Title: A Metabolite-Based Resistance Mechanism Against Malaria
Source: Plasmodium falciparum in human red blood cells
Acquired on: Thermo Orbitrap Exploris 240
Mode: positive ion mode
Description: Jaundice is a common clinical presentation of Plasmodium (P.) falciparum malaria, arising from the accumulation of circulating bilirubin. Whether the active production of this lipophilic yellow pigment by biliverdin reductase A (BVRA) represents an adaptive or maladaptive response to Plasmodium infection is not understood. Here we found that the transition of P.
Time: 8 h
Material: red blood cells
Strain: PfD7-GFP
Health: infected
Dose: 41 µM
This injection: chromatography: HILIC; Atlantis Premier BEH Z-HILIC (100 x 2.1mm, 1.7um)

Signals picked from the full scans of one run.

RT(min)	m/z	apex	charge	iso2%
12.33	344.2272	7.5e4	-	-
12.33	247.0933	7.3e4	-	-
12.33	542.0671	6.8e4	-	-
12.33	438.3781	6.6e4	-	-
12.33	336.3102	6.0e4	-	-
12.34	306.1290	3.2e5	-	-
12.34	841.6117	2.2e5	-	-
12.34	305.3026	1.8e5	-	-
12.34	757.2506	1.7e5	-	-
12.34	757.4509	1.2e5	-	-
12.34	841.6668	1.0e5	-	-
12.34	799.2636	7.8e4	-	-
12.34	186.2212	7.2e4	-	-
12.34	80.0493	6.5e4	-	-
12.34	122.0809	5.7e4	-	-
12.36	114.0659	2.9e5	-	-
12.37	799.3687	9.6e4	-	-
12.37	799.2104	9.0e4	-	-
12.37	840.4976	8.4e4	2	-
12.37	253.0815	7.8e4	-	-
12.39	205.1543	1.4e5	-	-
12.39	234.0869	7.6e4	-	-
12.39	587.8408	7.4e4	-	-
12.39	298.1504	5.4e4	-	-
12.40	522.2018	1.5e5	-	-
12.42	757.5007	9.0e4	-	-
12.42	203.2226	7.1e4	-	-
12.43	278.0800	5.1e5	1	-
12.43	621.8547	1.4e5	1	-
12.45	620.8472	6.2e4	-	-
12.45	842.8312	5.8e4	-	-
12.47	606.0834	6.9e4	-	-
12.47	721.3348	5.7e4	-	-
12.48	622.3564	9.2e4	-	-
12.48	371.0356	8.2e4	-	-
12.50	844.4398	5.7e4	-	-
12.54	799.4217	5.8e4	-	-
12.54	841.7792	5.4e4	-	-
12.56	892.9354	6.7e4	-	-
12.57	843.4431	5.4e4	2	-
